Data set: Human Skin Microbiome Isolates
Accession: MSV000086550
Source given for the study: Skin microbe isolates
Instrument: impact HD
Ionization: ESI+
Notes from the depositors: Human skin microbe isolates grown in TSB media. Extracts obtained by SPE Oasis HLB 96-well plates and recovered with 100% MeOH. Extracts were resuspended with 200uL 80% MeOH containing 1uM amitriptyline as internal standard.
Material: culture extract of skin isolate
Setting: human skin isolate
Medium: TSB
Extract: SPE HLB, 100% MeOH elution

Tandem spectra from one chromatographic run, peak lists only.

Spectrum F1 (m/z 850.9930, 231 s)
(409.202 1000)
(437.198 992)
(508.274 691)
(231.154 664)
(169.113 623)
(441.303 545)
(550.285 454)
(338.125 375)
(211.127 348)
(607.342 336)
(183.130 274)
(438.200 260)
(410.206 246)
(324.219 245)
(381.206 223)
(86.066 220)
(442.306 192)
(197.110 181)

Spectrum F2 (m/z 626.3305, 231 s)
(623.031 1000)
(273.121 285)
(624.033 233)
(183.129 185)
(301.118 125)
(229.139 121)
(211.127 116)
(541.007 113)
(622.031 62)
(326.198 53)
(70.032 52)
(274.125 48)
(206.038 46)
(559.018 43)
(478.986 40)
(540.005 38)
(116.045 36)
(302.118 34)

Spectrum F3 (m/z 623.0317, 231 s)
(623.031 1000)
(540.003 976)
(477.985 359)
(558.015 300)
(393.964 221)
(475.990 202)
(455.983 169)
(415.966 135)
(413.970 134)
(331.944 110)
(273.122 106)
(541.006 95)
(351.952 84)
(189.068 82)
(229.139 72)
(289.932 59)
(183.131 58)
(301.117 58)

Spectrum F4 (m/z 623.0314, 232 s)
(623.031 1000)
(540.004 889)
(477.986 343)
(558.015 274)
(393.964 191)
(475.989 188)
(455.983 180)
(415.965 133)
(413.971 117)
(541.007 116)
(331.944 102)
(189.068 87)
(351.951 80)
(289.932 52)
(457.978 50)
(478.981 45)
(269.923 41)
(395.961 40)

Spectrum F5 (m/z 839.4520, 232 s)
(508.274 1000)
(409.203 677)
(583.323 446)
(607.342 425)
(381.206 371)
(489.236 344)
(227.087 257)
(169.113 255)
(189.068 250)
(509.279 241)
(584.320 228)
(86.066 226)
(480.279 221)
(608.345 221)
(410.206 218)
(229.138 208)
(263.126 201)
(310.129 176)

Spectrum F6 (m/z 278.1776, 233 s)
(191.066 1000)
(218.093 834)
(233.117 755)
(117.043 585)
(91.024 575)
(251.068 512)
(204.075 448)
(179.066 388)
(105.042 362)
(205.084 360)
(203.067 337)
(278.179 317)
(155.062 306)
(233.054 294)
(178.056 253)
(129.043 246)
(205.061 214)
(192.074 198)

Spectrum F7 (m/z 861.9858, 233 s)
(861.986 1000)
(858.928 101)
(859.429 83)
(229.140 83)
(244.116 74)
(360.184 62)
(859.932 61)
(263.125 61)
(858.427 58)
(437.198 54)
(183.129 53)
(169.113 51)
(860.428 43)
(231.154 41)
(171.055 39)
(86.066 38)
(409.205 38)
(189.067 35)

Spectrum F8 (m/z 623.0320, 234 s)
(623.031 1000)
(540.004 972)
(477.985 374)
(558.014 324)
(475.991 202)
(393.963 185)
(455.983 174)
(415.967 132)
(413.970 121)
(331.944 101)
(541.005 91)
(351.952 80)
(289.933 73)
(457.980 61)
(395.961 44)
(353.947 43)

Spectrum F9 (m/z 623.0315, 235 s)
(623.031 1000)
(540.004 965)
(477.985 373)
(558.016 293)
(393.964 200)
(475.991 196)
(455.983 181)
(413.970 129)
(415.966 124)
(331.942 94)
(541.007 86)
(351.950 73)
(457.979 56)
(289.931 53)
(290.915 46)
(353.949 43)
(189.068 41)
(269.924 40)

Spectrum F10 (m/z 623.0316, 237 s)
(623.032 1000)
(540.004 905)
(477.985 328)
(558.016 277)
(475.991 181)
(393.964 179)
(455.983 140)
(415.967 120)
(413.970 117)
(541.007 90)
(331.944 90)
(189.068 83)
(351.952 72)
(457.979 60)
(289.932 52)
(291.929 41)
(395.960 39)

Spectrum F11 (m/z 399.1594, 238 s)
(266.116 1000)
(185.051 321)
(267.119 219)
(213.049 196)
(248.104 151)
(167.040 76)
(195.037 55)
(186.054 40)
(325.130 39)
(294.111 34)
(268.117 33)

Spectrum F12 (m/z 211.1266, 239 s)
(169.054 1000)
(193.057 782)
(154.053 334)
(138.103 281)
(98.031 275)
(211.127 275)
(70.031 181)
(167.040 107)
(86.065 92)
(114.063 80)
(155.130 69)
(127.061 68)
(192.050 68)
(168.044 66)
(183.131 65)
(170.059 62)
(185.050 62)
(115.027 60)

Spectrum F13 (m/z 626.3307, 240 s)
(623.032 1000)
(273.122 672)
(183.130 562)
(211.127 411)
(301.118 362)
(624.033 234)
(206.038 174)
(188.026 126)
(398.176 124)
(541.007 121)
(274.126 111)
(326.197 98)
(116.044 95)
(229.139 88)
(70.032 75)
(302.122 70)
(184.132 69)
(622.030 56)

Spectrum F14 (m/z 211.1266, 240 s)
(169.055 1000)
(193.058 944)
(211.126 773)
(98.031 663)
(70.032 569)
(154.051 554)
(183.128 463)
(114.064 349)
(138.103 306)
(167.041 280)
(194.063 166)
(185.049 120)
(153.046 110)
(91.026 107)
(86.064 106)
(92.990 102)
(155.054 97)
(110.033 96)

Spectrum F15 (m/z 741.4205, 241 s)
(380.153 1000)
(283.095 968)
(255.099 454)
(493.241 260)
(381.156 259)
(284.099 188)
(494.241 104)
(227.101 90)
(465.245 85)
(256.102 83)
(231.154 51)
(606.327 43)
(183.129 41)
(466.247 37)
(211.125 34)
(86.066 33)

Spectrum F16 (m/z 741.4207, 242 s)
(283.095 1000)
(380.152 934)
(255.098 496)
(381.155 247)
(493.243 200)
(284.099 195)
(227.101 118)
(256.102 109)
(465.246 96)
(494.243 78)
(231.155 49)
(183.129 48)
(211.126 42)
(229.140 41)
(382.158 36)
(606.323 35)

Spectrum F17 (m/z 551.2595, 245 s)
(280.132 1000)
(308.128 284)
(281.135 241)
(244.115 134)
(213.049 84)
(309.132 68)
(185.051 44)
(147.053 43)
(229.138 35)

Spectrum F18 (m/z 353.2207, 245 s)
(353.221 1000)
(208.095 320)
(254.104 301)
(351.206 294)
(193.079 192)
(130.976 141)
(259.154 135)
(335.212 116)
(203.089 97)
(148.989 94)
(167.001 83)
(116.043 71)
(185.116 68)
(223.031 66)
(166.957 63)
(175.066 58)
(160.088 50)
(121.998 48)

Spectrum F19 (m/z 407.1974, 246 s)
(407.198 1000)
(351.133 167)
(352.137 22)
(120.054 15)
(308.111 14)
(129.077 12)
(369.189 11)
(350.124 9)
(405.244 9)
(148.990 8)
(70.033 8)
(197.110 8)
(130.978 6)
(241.076 6)
(170.032 6)
(112.995 6)
(164.965 6)
(322.125 6)

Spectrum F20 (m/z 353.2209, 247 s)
(353.221 1000)
(351.207 208)
(208.095 183)
(148.989 152)
(335.210 136)
(130.978 126)
(270.171 100)
(185.116 96)
(254.103 84)
(209.100 76)
(203.092 71)
(165.115 69)
(98.031 67)
(223.034 66)
(158.072 55)
(120.053 54)
(157.075 50)
(186.969 48)

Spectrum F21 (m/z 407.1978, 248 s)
(407.198 1000)
(351.130 197)
(129.077 50)
(164.962 45)
(110.043 43)
(70.032 42)
(120.054 41)
(405.250 35)
(308.106 29)
(352.135 24)
(301.112 23)
(263.119 21)
(405.220 21)
(141.080 21)
(211.127 20)
(231.102 18)
(153.031 18)
(405.175 16)

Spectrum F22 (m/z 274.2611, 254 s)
(274.261 1000)
(256.249 221)
(88.046 131)
(106.058 109)
(257.254 57)
(230.232 56)
(102.062 43)
(70.032 38)
(191.065 26)
(105.042 24)
(130.977 22)
(148.992 22)
(231.234 19)
(92.994 17)
(71.051 17)
(178.056 15)
(121.007 14)
(233.121 14)

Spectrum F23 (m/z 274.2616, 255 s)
(274.261 1000)
(256.249 176)
(88.045 140)
(70.032 52)
(106.058 44)
(102.062 38)
(105.043 30)
(178.059 23)
(230.231 23)
(257.253 22)
(191.068 21)
(233.126 20)
(119.061 18)

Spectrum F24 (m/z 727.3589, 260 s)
(374.153 1000)
(402.149 520)
(211.127 468)
(183.129 348)
(375.157 347)
(326.199 234)
(499.203 154)
(307.071 132)
(116.044 127)
(176.016 126)
(403.156 119)
(129.077 103)
(171.055 81)
(622.026 78)
(229.137 77)
(263.125 76)
(86.065 70)
(201.106 69)

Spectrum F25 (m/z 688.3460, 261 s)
(335.141 1000)
(211.126 646)
(183.129 614)
(363.138 608)
(268.058 254)
(336.142 205)
(326.198 199)
(460.195 186)
(364.140 155)
(116.044 99)
(212.129 92)
(184.133 76)
(229.138 74)
(70.032 73)
(461.195 61)
(250.048 60)
(263.125 43)
(269.062 41)

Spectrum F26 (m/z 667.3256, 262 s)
(292.096 1000)
(264.100 953)
(293.099 194)
(265.103 176)
(185.051 40)
(213.051 39)

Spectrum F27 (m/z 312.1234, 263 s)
(185.052 1000)
(167.039 594)
(266.115 506)
(213.048 236)
(248.104 137)
(186.055 100)
(195.037 84)
(267.118 71)
(140.026 55)
(168.041 52)
(181.056 43)
(312.122 36)
(249.107 32)
(194.051 30)

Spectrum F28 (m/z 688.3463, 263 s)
(335.142 1000)
(183.130 604)
(363.137 583)
(211.127 503)
(268.058 271)
(336.144 224)
(326.196 202)
(460.192 197)
(116.044 100)
(229.140 98)
(212.128 92)
(364.140 82)
(184.132 80)
(250.047 75)
(70.032 72)
(263.126 66)
(269.060 57)
(337.150 38)

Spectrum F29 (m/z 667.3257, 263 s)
(264.100 1000)
(292.097 973)
(293.099 199)
(265.102 162)
(213.047 80)
(294.102 61)
(229.137 49)
(360.183 42)
(185.051 32)

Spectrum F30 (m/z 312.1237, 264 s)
(185.051 1000)
(266.115 668)
(167.040 572)
(213.048 276)
(248.104 167)
(186.054 142)
(267.120 99)
(168.042 84)
(195.038 67)
(181.058 58)
(140.026 54)
(214.052 38)
(130.975 36)

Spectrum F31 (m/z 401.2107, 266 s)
(129.029 1000)
(111.017 849)
(201.093 572)
(101.031 479)
(183.082 339)
(147.040 171)
(83.018 101)
(112.019 95)
(184.084 58)
(401.211 48)
(171.042 48)
(130.034 47)
(227.068 43)
(255.145 37)
(148.988 35)
(193.066 35)
(73.033 34)
(343.170 34)

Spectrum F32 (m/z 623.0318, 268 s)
(623.032 1000)
(540.003 991)
(477.985 347)
(558.015 335)
(393.964 225)
(475.990 207)
(455.983 207)
(415.967 152)
(413.971 135)
(541.006 111)
(331.944 105)
(351.952 105)
(457.979 68)
(289.931 60)
(290.915 47)
(269.924 44)
(353.947 43)

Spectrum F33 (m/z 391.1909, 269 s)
(391.191 1000)
(374.183 760)
(359.160 520)
(211.061 316)
(389.213 303)
(335.123 208)
(375.186 169)
(318.117 118)
(154.994 104)
(360.163 95)
(227.057 81)
(376.173 76)
(319.121 72)
(195.064 56)
(273.124 55)
(130.976 54)
(188.939 48)
(187.007 47)

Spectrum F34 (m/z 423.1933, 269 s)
(423.192 1000)
(280.132 97)
(130.977 45)
(148.990 41)
(167.001 22)
(281.134 20)
(185.052 18)
(213.050 17)
(98.945 12)
(112.964 10)
(167.038 8)
(289.928 7)
(393.963 7)
(205.022 6)
(331.946 6)
(311.937 5)
(100.963 5)
(212.066 5)

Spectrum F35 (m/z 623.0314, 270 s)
(623.031 1000)
(540.004 972)
(477.986 391)
(558.016 333)
(475.989 229)
(393.964 215)
(455.983 186)
(413.971 156)
(415.967 134)
(541.005 112)
(331.942 97)
(351.952 89)
(289.931 72)
(457.977 69)
(395.961 53)
(329.948 52)
(269.924 45)
(353.947 44)

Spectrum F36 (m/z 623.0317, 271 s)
(540.004 1000)
(623.032 997)
(477.985 393)
(558.014 311)
(393.963 248)
(475.989 206)
(455.983 180)
(413.972 167)
(415.967 131)
(541.007 117)
(331.944 117)
(351.951 72)
(457.980 67)
(289.931 59)
(125.965 49)
(353.944 48)
(290.915 47)
(329.949 44)

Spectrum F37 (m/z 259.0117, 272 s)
(130.977 1000)
(148.989 753)
(167.002 415)
(112.966 170)
(166.958 132)
(98.944 124)
(184.970 114)
(116.960 72)
(136.051 61)
(168.997 54)
(231.003 54)
(84.048 49)

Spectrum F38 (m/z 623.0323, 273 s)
(540.003 1000)
(623.032 952)
(477.985 353)
(558.015 313)
(393.964 237)
(475.989 224)
(455.983 181)
(413.971 135)
(415.968 130)
(331.944 109)
(541.006 94)
(351.952 70)
(457.979 58)
(289.932 56)
(353.947 42)
(395.960 40)

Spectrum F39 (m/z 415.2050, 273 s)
(119.059 1000)
(135.056 177)
(120.063 133)
(107.057 90)
(91.024 49)

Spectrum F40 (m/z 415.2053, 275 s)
(119.059 1000)
(135.056 141)
(107.057 114)
(120.061 87)
(91.025 42)

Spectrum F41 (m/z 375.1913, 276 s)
(375.191 1000)
(358.188 987)
(343.164 651)
(359.191 281)
(211.061 185)
(344.167 157)
(179.033 108)
(319.127 104)
(302.123 87)
(360.189 60)
(154.994 53)
(345.165 44)
(195.064 37)
(212.066 37)
(287.099 37)

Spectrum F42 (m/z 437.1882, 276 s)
(397.175 1000)
(437.187 562)
(415.185 236)
(398.177 202)
(416.189 50)
(399.175 47)
(435.268 44)
(303.110 43)
(148.990 32)

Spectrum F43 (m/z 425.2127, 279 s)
(266.115 1000)
(185.052 251)
(267.118 226)
(213.049 175)
(280.131 146)
(130.976 119)
(248.103 94)
(148.989 88)
(167.038 53)
(281.134 41)
(195.035 39)
(294.110 35)
(167.002 34)

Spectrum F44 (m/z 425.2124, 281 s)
(266.115 1000)
(185.051 326)
(280.131 301)
(148.990 273)
(130.976 263)
(267.119 230)
(213.049 180)
(167.003 111)
(112.964 104)
(248.104 97)
(167.040 85)
(195.037 62)
(186.055 49)
(212.066 48)
(281.134 48)
(393.965 48)
(223.036 33)
(171.041 33)

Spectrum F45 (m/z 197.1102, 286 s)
(154.050 1000)
(105.005 709)
(98.032 547)
(124.086 488)
(70.031 404)
(169.110 364)
(119.022 334)
(197.111 333)
(91.025 258)
(100.047 159)
(72.048 150)
(141.117 148)
(153.044 131)
(77.005 121)
(95.019 119)
(155.057 89)
(120.026 86)
(127.062 78)

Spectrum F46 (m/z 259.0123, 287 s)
(130.976 1000)
(148.989 557)
(98.945 144)
(184.970 111)
(167.002 107)
(112.965 60)
(166.956 53)
(119.061 52)
(120.058 50)
(131.980 47)
(223.030 44)

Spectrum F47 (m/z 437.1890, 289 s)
(280.132 1000)
(437.188 355)
(185.051 227)
(281.133 116)
(212.064 79)
(213.045 78)
(262.122 61)
(167.035 60)
(308.125 58)
(435.264 57)
(195.038 45)
(263.119 38)

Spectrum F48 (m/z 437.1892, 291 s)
(280.132 1000)
(437.189 966)
(185.054 171)
(303.116 151)
(213.048 144)
(435.267 133)
(110.045 84)
(171.045 75)
(308.121 69)
(148.989 64)
(262.122 63)
(167.038 61)
(281.131 57)
(212.068 49)
(224.061 48)
(246.965 48)

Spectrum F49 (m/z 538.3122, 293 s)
(397.288 1000)
(398.289 318)
(99.015 185)
(280.131 180)
(353.262 171)
(461.182 132)
(405.159 104)
(217.120 77)
(226.138 75)
(95.057 72)
(85.070 71)
(399.292 71)
(173.062 68)
(71.014 63)
(100.018 63)
(169.115 54)
(389.168 51)
(130.977 49)

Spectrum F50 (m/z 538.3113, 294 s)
(397.287 1000)
(398.291 335)
(99.014 224)
(280.129 171)
(461.181 144)
(263.127 110)
(353.262 82)
(109.074 78)
(443.172 78)
(70.031 73)
(129.081 69)
(95.056 64)
(308.130 61)
(226.138 57)
(299.247 54)
(268.250 53)
(266.112 51)
(71.017 48)

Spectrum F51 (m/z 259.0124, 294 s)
(130.977 1000)
(148.989 917)
(167.003 331)
(112.965 172)
(184.967 84)
(166.959 72)
(183.033 67)
(100.961 52)
(217.057 49)

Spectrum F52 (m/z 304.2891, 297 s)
(91.024 1000)
(212.219 808)
(304.288 684)
(213.224 122)
(92.028 42)

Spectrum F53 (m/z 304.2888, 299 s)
(91.024 1000)
(212.220 880)
(304.289 614)
(213.222 97)
(92.028 79)

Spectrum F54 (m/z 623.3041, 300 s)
(623.304 1000)
(540.004 296)
(477.985 116)
(558.015 102)
(393.964 70)
(475.990 64)
(455.983 54)
(413.971 39)
(415.968 36)
(331.944 33)
(541.007 30)
(351.951 23)
(289.932 19)
(457.977 15)
(353.946 14)
(478.980 14)
(291.927 14)
(373.956 13)

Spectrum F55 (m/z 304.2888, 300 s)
(212.221 1000)
(91.024 953)
(304.287 613)
(213.222 84)
(92.029 66)
(235.204 32)
(302.292 31)

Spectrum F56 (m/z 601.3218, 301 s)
(201.094 1000)
(129.029 765)
(183.082 421)
(111.016 389)
(255.146 229)
(101.032 204)
(401.209 167)
(202.095 153)
(147.042 150)
(329.153 81)
(402.215 71)
(256.149 60)
(184.085 51)
(311.139 50)
(169.111 42)
(219.108 40)
(83.020 36)

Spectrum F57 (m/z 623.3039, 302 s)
(623.304 1000)
(540.004 353)
(477.986 129)
(558.015 110)
(475.990 83)
(393.963 77)
(455.983 75)
(415.967 52)
(413.971 49)
(331.944 40)
(541.007 36)
(351.953 31)
(289.931 27)
(457.979 24)
(287.938 16)
(333.939 16)
(391.968 15)
(395.960 14)

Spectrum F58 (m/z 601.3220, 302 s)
(129.030 1000)
(201.094 810)
(111.017 354)
(183.082 267)
(202.097 198)
(401.214 156)
(255.142 124)
(101.033 114)
(283.250 83)
(329.149 80)
(147.042 78)
(221.064 62)
(318.229 59)
(359.200 58)
(184.087 52)

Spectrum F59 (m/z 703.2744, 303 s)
(703.274 1000)
(194.984 96)
(644.014 94)
(318.224 55)
(407.179 29)
(509.451 27)
(659.279 26)

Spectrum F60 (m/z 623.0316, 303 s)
(623.031 1000)
(540.004 928)
(477.985 358)
(558.015 303)
(475.990 211)
(455.983 206)
(393.963 199)
(413.971 181)
(415.967 137)
(331.944 115)
(541.007 96)
(351.951 75)
(289.932 73)
(457.980 54)
(269.926 45)
(353.947 43)
(333.939 42)
(395.958 40)
